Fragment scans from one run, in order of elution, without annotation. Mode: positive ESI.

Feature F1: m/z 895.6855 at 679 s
> 25 %: 895.6737 | 5–25 %: 210.0422 218.1021 222.1684 309.2585 318.0347 344.0638 423.3582 442.0182 539.2310 599.5405 756.5759 758.6238 825.6141 891.1993 891.8084 892.7231 893.6712 | ≤ 5 %: 597.4161 672.5093 802.1907 891.6058

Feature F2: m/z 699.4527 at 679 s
> 25 %: 699.4501 | 5–25 %: 122.1074 135.0607 135.1152 141.0475 151.0438 164.9140 215.1949 263.2326 302.0669 325.2935 361.1885 386.2700 392.3786 400.2781 567.5037 576.5125 644.4429 655.4609 696.6005 697.3270 697.5877

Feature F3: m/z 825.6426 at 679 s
> 25 %: 131.9902 148.0938 229.1063 280.2170 281.0396 340.2200 350.1755 363.3441 443.2489 521.2803 535.7678 661.4060 671.5449 684.5435 757.5431 758.5134 758.5632 763.5637 771.0283 802.8906 822.1082 823.6125

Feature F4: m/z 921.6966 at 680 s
> 25 %: 921.7017 | ≤ 5 %: 310.2766 316.1674 319.2180 408.8582 540.7624 568.3646 623.3564 639.5183 641.5753 671.5020 696.4885 718.4791 776.7634 853.7260 883.0287 907.0680 918.1828 918.7347 919.6559 919.7420 920.1690

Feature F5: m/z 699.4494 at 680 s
> 25 %: 699.4427 | 5–25 %: 107.9683 117.0661 119.0828 153.0468 189.1682 199.1575 225.2272 263.2408 264.1463 301.2425 350.3347 397.4038 457.9925 530.2464 535.3545 561.4767 576.4892 577.4800 577.5225 598.4863 657.4329

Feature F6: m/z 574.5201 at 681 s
> 25 %: 308.2943 318.2778 332.2939 574.5143 | 5–25 %: 118.9629 210.2152 232.9780 267.1747 286.2057 305.2617 310.3044 311.3156 315.0566 319.2825 448.4346 460.3842 467.3559 490.3530 513.5168 529.4559 531.5425 572.5388

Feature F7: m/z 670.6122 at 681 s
> 25 %: 386.3422 387.3423 670.6140 | 5–25 %: 121.1026 122.1025 133.1009 199.1455 245.2253 267.1528 289.2649 389.3394 414.3798 452.2189 454.4374 471.0737 512.3120 526.5405 562.4412 583.2018 622.0347 668.5413 668.6187

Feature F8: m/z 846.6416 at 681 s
> 25 %: 283.2637 309.2785 846.6361 | 5–25 %: 124.0896 139.0841 166.0980 182.1921 200.9976 203.1078 267.0096 345.1954 363.2325 415.3416 575.4968 600.5033 623.4016 643.4962 749.4741 780.5615 781.5536 844.0622 844.5182

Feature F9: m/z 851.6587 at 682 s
> 25 %: 851.6588 | ≤ 5 %: 219.2165 228.1335 249.9944 283.2576 309.2741 445.2939 452.3865 512.3334 521.3113 543.2193 551.3865 588.2059 696.5251 696.5765 697.5358 717.5190 765.5250 805.7427 848.6290 848.6926 849.5746

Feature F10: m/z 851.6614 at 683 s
> 25 %: 851.6652 | ≤ 5 %: 191.1554 221.0850 233.1788 234.1695 264.1001 278.0341 283.2629 344.2328 360.1732 365.2191 390.1322 503.4081 575.5171 597.4154 695.4759 758.3173 782.5884 791.7566 847.6280 847.7006 848.6708

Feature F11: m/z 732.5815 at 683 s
> 25 %: 236.1535 474.3793 498.3840 732.5750 | 5–25 %: 144.1076 162.1196 175.1164 218.1399 384.3212 456.3652 470.3459 471.3561 472.3596 473.3618 475.3804 480.3786 729.5261 730.5852 | ≤ 5 %: 171.1220 457.3832 474.5631 677.4977

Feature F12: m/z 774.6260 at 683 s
> 25 %: 772.6090 774.6368 | 5–25 %: 174.1491 177.1704 183.1173 237.0998 255.2365 268.9439 283.2782 335.2604 349.2521 357.2350 405.2172 408.2926 473.2136 544.4951 687.5148 717.5020 749.8399 770.7791 772.6642 773.0471

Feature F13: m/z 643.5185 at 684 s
> 25 %: 339.2822 640.5706 641.5981 643.5211 | 5–25 %: 205.0860 218.2060 232.1274 286.2566 299.3091 302.9810 353.9897 358.2997 359.3561 386.3455 387.3432 526.4752 544.3453 556.2316 571.3144 599.5130 640.4011 641.5361

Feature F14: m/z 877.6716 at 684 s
> 25 %: 877.6696 | ≤ 5 %: 131.0784 146.9733 199.1249 251.1815 288.0588 309.2886 310.2854 465.2262 538.3821 601.5018 602.4205 623.5107 624.4885 643.5563 806.5449 807.5727 807.6124 873.6452 874.6224 874.7332 875.6457

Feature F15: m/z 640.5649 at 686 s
> 25 %: 365.3571 640.5721 | 5–25 %: 168.0102 200.0320 223.1357 257.1728 279.0838 308.2875 336.1951 337.2493 358.3120 359.3085 359.3425 364.3494 386.3206 387.3365 443.3245 450.4409 457.2624 509.3397 597.3491 637.4997

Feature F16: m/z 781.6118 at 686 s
> 25 %: 184.0702 | 5–25 %: 124.9991 146.9954 208.0115 695.5452 696.4767 696.5814 708.5324 781.6030 | ≤ 5 %: 95.0925 101.1073 104.1076 142.1173 146.9734 185.0687 417.2684 597.4741 643.4968 643.5397 696.5328 778.5971 778.8894

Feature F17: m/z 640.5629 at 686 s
> 25 %: 358.3589 386.3375 640.5583 | 5–25 %: 173.1371 177.1655 201.0188 260.2392 291.2095 294.3119 334.3088 334.9734 336.3123 337.2439 358.3033 364.3558 384.3024 384.3624 387.2993 424.2448 535.4677 623.5991 638.9476

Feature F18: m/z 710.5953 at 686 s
> 25 %: 144.1004 446.3541 474.3833 643.5446 644.5349 708.5894 710.5958 | 5–25 %: 109.1000 144.1257 163.1139 236.1521 317.2263 359.3159 361.2725 361.2957 444.9773 472.3682 473.3755 475.3853 645.5348 707.3513 708.4848

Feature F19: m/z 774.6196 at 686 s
> 25 %: 149.1437 190.1740 195.0128 197.0098 275.1992 279.1346 305.0456 321.2869 377.3372 418.3987 431.3007 439.3298 491.0055 614.5834 673.4039 684.4066 690.5357 725.8397 770.6235 771.5917 771.6394 772.6598

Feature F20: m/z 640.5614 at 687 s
> 25 %: 165.0891 358.3075 359.3292 364.3655 384.3071 386.3465 598.5057 | 5–25 %: 148.0863 149.1323 177.1699 207.1765 245.1458 354.3507 359.2834 363.2778 363.3297 387.3394 405.3365 472.9641 477.5239 617.4316 638.5490

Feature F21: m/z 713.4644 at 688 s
> 25 %: 236.1473 317.2078 317.2309 446.3436 461.1966 474.3665 474.4311 475.3823 643.5274 643.5712 644.5612 644.5966 709.7822 710.5797 710.6256 711.6364 | 5–25 %: 115.9566 220.1815 237.1601 318.2053 472.3484 643.4279

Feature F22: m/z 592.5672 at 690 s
> 25 %: 336.3272 364.3598 | 5–25 %: 149.1328 153.1259 191.1793 247.2398 265.2563 282.2887 308.2964 309.3073 337.3262 365.3605 589.5574 | ≤ 5 %: 100.1148 123.1221 137.1640 139.1446 213.2009 221.1125 254.2361 344.2913 590.5435

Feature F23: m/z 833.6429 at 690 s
> 25 %: 833.6490 | ≤ 5 %: 192.9243 208.8763 213.1514 239.0623 279.0784 362.3224 391.2715 398.3169 407.3104 493.3825 552.4376 563.5173 599.4886 669.5637 764.4916 768.5490 777.5349 792.5448 813.6559 830.6494 830.9221

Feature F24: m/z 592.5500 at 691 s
> 25 %: 336.3255 364.3471 365.3589 | 5–25 %: 100.1051 123.1248 137.1304 139.1199 142.1126 165.1606 192.1873 226.2149 266.2336 282.2696 283.2700 308.2788 308.3063 322.0514 337.3110 469.9561 589.5206 590.5424 590.6120

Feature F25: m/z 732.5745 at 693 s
> 25 %: 236.1514 474.3872 480.3770 498.3841 | 5–25 %: 162.1001 184.0629 456.3726 470.3566 471.3812 472.3673 473.3505 499.3750 691.4394 | ≤ 5 %: 143.0882 190.1179 229.0624 236.2574 384.3373 478.3669 480.3288 496.3498 729.5235

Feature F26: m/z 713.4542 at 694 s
> 25 %: 713.4486 | 5–25 %: 473.3548 474.3585 710.5645 710.5818 711.5922 | ≤ 5 %: 120.9943 144.1037 191.0472 238.1557 317.2033 390.3442 447.3280 456.3465 457.3659 461.1969 472.3675 475.3618 543.3375 584.2782 643.3844 710.1605

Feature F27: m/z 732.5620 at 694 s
> 25 %: 236.1474 472.3631 474.3745 498.3748 | 5–25 %: 144.0959 162.1124 200.1224 456.3632 470.3513 472.2879 473.3669 475.3814 480.3752 496.3563 691.4688 730.5068 732.5718 | ≤ 5 %: 471.3542 478.3646 499.3733 566.2078 645.4891

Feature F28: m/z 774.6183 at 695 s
> 25 %: 772.6161 774.6160 | 5–25 %: 183.0589 184.0724 194.9938 288.1891 294.1801 310.3131 350.3423 377.1496 411.3861 445.0981 479.0207 482.4197 548.9826 569.3481 613.2722 660.4327 707.6173 770.6238 771.3849 772.3080

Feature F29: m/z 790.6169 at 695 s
> 25 %: 184.0620 420.2622 722.5933 723.6039 790.6184 | 5–25 %: 101.0664 167.9893 176.9702 177.0365 185.0688 330.2777 331.2736 362.3348 416.3023 421.2652 690.5153 722.5182 724.6063 724.6426 760.5252 787.5893 788.5716

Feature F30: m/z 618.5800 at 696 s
> 25 %: 336.3268 364.3622 | 5–25 %: 137.1332 163.0726 212.1994 266.2493 336.3765 337.3231 349.9908 352.9529 362.3405 363.3571 365.3554 416.9453 455.9705 475.9949 539.9741 540.0130 558.0234 595.8794 615.5496 616.5543

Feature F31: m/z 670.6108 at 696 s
> 25 %: 223.1457 224.1980 231.0907 386.3229 387.3337 667.4877 | 5–25 %: 95.0865 163.1184 175.1584 181.1805 277.1734 281.2123 287.1378 308.2867 365.3395 385.3420 409.0334 531.1565 575.4825 585.9296 607.0878 630.4916

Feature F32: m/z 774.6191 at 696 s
> 25 %: 774.6131 | 5–25 %: 146.9770 194.9941 207.0234 232.9460 247.1493 263.2425 320.2523 478.2221 628.4644 671.5461 685.5484 688.4589 744.5300 758.5770 770.5757 771.5366 771.6062 771.6483 772.5488 772.6021 772.9720

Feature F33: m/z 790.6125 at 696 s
> 25 %: 722.6225 723.6329 | 5–25 %: 101.0716 145.1064 184.0763 205.1274 233.0892 239.2299 314.3257 362.3771 363.3888 420.2735 492.5559 522.3820 561.4351 688.4927 708.3535 723.9938 724.6308 788.5209 788.6058 788.6655

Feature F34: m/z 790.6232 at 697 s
> 25 %: 722.6213 723.6260 790.6253 | 5–25 %: 101.0705 102.0741 154.1286 184.0724 222.0156 236.1600 245.0926 325.1734 362.2247 363.2738 420.2770 473.4675 507.2991 509.2168 676.3557 702.4874 724.6266 724.6803 788.5583

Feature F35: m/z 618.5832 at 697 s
> 25 %: 336.3240 337.3200 362.3359 364.3534 365.3615 540.0101 | 5–25 %: 98.9879 100.1177 101.0791 133.9726 245.9538 254.2503 282.2594 308.2972 369.3256 393.9836 418.4007 477.9929 558.0167 594.4012 615.4510 616.5930

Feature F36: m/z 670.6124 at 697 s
> 25 %: 287.1393 386.3397 670.6064 | 5–25 %: 138.1108 167.9785 175.0191 207.1317 207.1824 259.1210 280.2633 348.1807 361.2052 362.3338 385.3265 388.3866 415.3763 503.3632 507.4758 576.5190 667.6181 668.6177 668.7428

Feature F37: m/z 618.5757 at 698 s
> 25 %: 336.3269 337.3322 362.3450 364.3586 365.3640 477.9890 540.0078 | 5–25 %: 100.1121 111.0807 171.0012 185.0770 215.9356 248.9844 254.2457 333.9500 354.9454 363.3434 413.9711 557.9991 580.0532 615.5475 616.5746

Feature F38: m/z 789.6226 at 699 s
> 25 %: 789.6241 | 5–25 %: 101.0736 102.0804 184.0756 186.0798 722.6241 723.6276 | ≤ 5 %: 120.0792 125.0096 185.0830 198.9728 245.0931 258.0677 362.3502 386.3490 420.2749 523.3602 645.4519 719.2495 724.6320 748.5180 786.6777

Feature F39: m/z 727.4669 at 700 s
> 25 %: 109.1070 297.1286 447.2721 496.2718 643.3103 724.6560 725.1686 725.5096 725.6016 725.8513 | 5–25 %: 157.1192 160.0710 163.0244 337.1682 338.1726 360.0024 399.2801 583.4748 709.4417 724.5643 725.3740 725.4094

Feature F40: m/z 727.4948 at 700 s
> 25 %: 165.1149 217.1901 242.1853 248.1456 253.0955 253.1330 319.1978 319.2407 357.0804 364.3818 427.2866 447.2875 452.3343 508.4695 685.4059 723.6021 724.4813 724.8203 724.8713 725.4247 725.4778 725.5189

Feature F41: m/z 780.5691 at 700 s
> 25 %: 184.0750 695.5367 | 5–25 %: 132.0758 146.9826 208.0049 394.2602 431.2968 431.3469 575.5021 599.5051 697.5152 708.5593 709.5527 711.5468 712.5583 713.4768 721.5142 723.4975 760.6450 776.6315 777.8900 778.6043

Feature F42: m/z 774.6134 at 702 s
> 25 %: 109.1155 117.0655 117.9557 149.0854 161.0873 184.0824 265.1620 335.2154 376.2133 396.3322 431.2870 463.3640 473.1093 489.2840 503.3165 574.8982 662.4932 706.5917 771.6068 771.9995 772.6448 772.6736

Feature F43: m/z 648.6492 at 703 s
> 25 %: 364.3225 364.3627 365.3571 | 5–25 %: 100.1051 109.0975 114.0917 125.1183 131.0674 166.1434 174.9895 265.2323 282.2761 309.3158 364.2669 384.2912 475.2745 485.1882 591.4155 630.4534 630.4995 644.6330 645.4947

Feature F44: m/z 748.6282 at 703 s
> 25 %: 245.2368 486.3247 691.5042 709.2678 709.3148 709.4147 710.2878 710.3817 711.2695 711.4055 734.5399 745.2203 746.5021 746.5889 746.6484 | 5–25 %: 466.3289 487.3856 703.5652 705.4741 706.5486 745.4335 745.7505

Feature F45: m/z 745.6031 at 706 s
> 25 %: 745.6033 | 5–25 %: 167.9800 190.0109 195.0157 236.1423 248.2526 308.3110 342.7594 415.2598 461.1073 463.3475 484.3439 485.0531 577.4716 603.5496 604.5527 675.5474 729.5936 741.7232 742.5182 743.6010 743.6529

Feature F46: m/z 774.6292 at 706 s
> 25 %: 163.1422 167.9935 173.0640 181.0938 194.9875 226.0562 347.2960 380.3501 588.3569 589.3306 590.3256 599.5268 607.0023 616.4537 687.5393 713.4600 730.4979 760.6788 771.5714 772.4680 772.5645 772.6338

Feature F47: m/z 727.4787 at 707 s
> 25 %: 727.4713 | 5–25 %: 725.4534 725.4900 | ≤ 5 %: 147.0787 164.0176 184.0756 193.0898 204.1840 254.0559 308.2652 319.2289 417.2564 578.2067 588.4927 670.9139 685.4433 724.5563 724.5953 725.1545 725.3969 725.6259 725.6602

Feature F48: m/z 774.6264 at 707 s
> 25 %: 774.6320 | 5–25 %: 95.0874 146.9881 163.1465 185.1384 195.0011 306.2314 314.1711 439.1989 532.4299 534.4337 577.5450 588.3215 662.4921 671.5155 688.5192 719.4340 727.5460 760.6201 771.5469 772.6019 772.7404

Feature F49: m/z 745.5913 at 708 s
> 25 %: 745.5912 | 5–25 %: 195.0010 233.1044 236.1527 310.2802 504.2318 551.5369 621.4651 683.5820 705.4817 743.6771 | ≤ 5 %: 167.9933 180.1508 215.1825 218.1453 301.0601 363.1862 423.1191 441.2984 673.6517 742.4327 743.5068

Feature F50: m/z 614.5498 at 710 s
> 25 %: 310.3143 311.3171 332.2996 333.3028 614.5563 | 5–25 %: 112.1158 115.9506 125.1387 142.1138 182.1312 205.0339 257.2464 310.1513 312.3201 328.2284 332.2541 333.2666 364.3632 418.3217 571.4374 596.4032 612.5111

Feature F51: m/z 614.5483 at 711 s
> 25 %: 310.3096 311.3124 332.2934 614.5406 | 5–25 %: 121.1045 123.1138 188.9621 252.1693 263.2097 282.2765 283.2887 312.3183 322.2794 324.3308 328.2283 329.2506 330.2856 333.2890 338.2231 362.3362 573.5034 612.4244

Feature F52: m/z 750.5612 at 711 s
> 25 %: 236.1457 327.0806 453.2138 579.3577 580.3671 705.4987 706.5003 748.6219 | 5–25 %: 117.9611 370.2920 408.3122 427.2861 436.2060 474.3755 475.3852 565.3478 666.4626 709.3699 734.5923 736.6118 746.6039 747.6034

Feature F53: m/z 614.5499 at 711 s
> 25 %: 310.3115 311.3126 332.2935 614.5485 | 5–25 %: 111.0795 154.1201 163.1522 254.2326 285.2354 327.2326 333.3054 334.3091 440.9369 611.5377 612.5287 | ≤ 5 %: 114.0852 117.9571 310.3573 311.1880 322.2711 336.3283 398.3046

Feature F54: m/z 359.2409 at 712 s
> 25 %: 359.2408 | 5–25 %: 103.0527 117.9707 224.2028 230.1143 237.1293 285.1823 356.3353

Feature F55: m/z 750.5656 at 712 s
> 25 %: 453.2244 579.3601 705.4953 706.4957 734.6132 748.6022 | 5–25 %: 163.0397 236.1311 455.2411 487.3842 496.3630 498.3785 579.2987 580.3637 593.3874 706.5513 710.3919 735.5864 746.6463 747.5557 747.6063 748.5440

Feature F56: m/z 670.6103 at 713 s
> 25 %: 386.3365 670.6185 | 5–25 %: 101.0717 101.0827 115.0896 151.0412 202.0364 214.1322 303.1722 311.3111 362.3157 365.3637 380.3568 384.7607 386.2924 386.4468 387.3380 398.9809 408.2200 501.4737 527.5365 567.9609

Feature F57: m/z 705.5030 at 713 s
> 25 %: 446.3426 453.2377 579.3587 705.4973 | 5–25 %: 138.1115 143.0830 144.1001 208.1045 237.1131 309.3032 327.0811 334.2259 438.2186 447.3470 455.2238 472.3657 474.3758 475.3839 534.2983 565.3373 580.3570 635.4356

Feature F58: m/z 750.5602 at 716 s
> 25 %: 327.0826 453.2246 486.3780 579.3603 580.3699 705.5111 706.5137 713.4933 748.5979 | 5–25 %: 151.1254 184.0971 301.2109 454.2282 566.3582 649.2967 706.4276 707.5096 734.5869 734.6229 746.6368 747.6024 748.5063

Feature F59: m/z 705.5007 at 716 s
> 25 %: 109.1047 327.0770 453.2263 454.2276 579.3621 580.3643 705.4924 | 5–25 %: 116.0856 162.1080 236.1525 251.0487 341.2162 409.3106 446.3354 454.1342 472.4167 566.3525 579.3090 630.5031 641.5007 703.5405 703.6056

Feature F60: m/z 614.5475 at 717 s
> 25 %: 310.3118 332.2921 333.2958 614.5505 | 5–25 %: 282.2794 311.3113 | ≤ 5 %: 128.1047 195.1003 206.2001 212.2015 252.1846 282.2225 284.2827 312.3102 333.2509 336.3247 408.7664 517.4661 547.4989 558.0121 598.5126 600.4536

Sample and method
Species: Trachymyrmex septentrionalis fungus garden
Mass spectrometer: maXis
Method: C18 UHPLC, maXis Q-TOF ESI
Extract: DCM:MeOH 2:1
Material: fungus garden
Study: 20180213 NSF FGA metadata MassIVE
MassIVE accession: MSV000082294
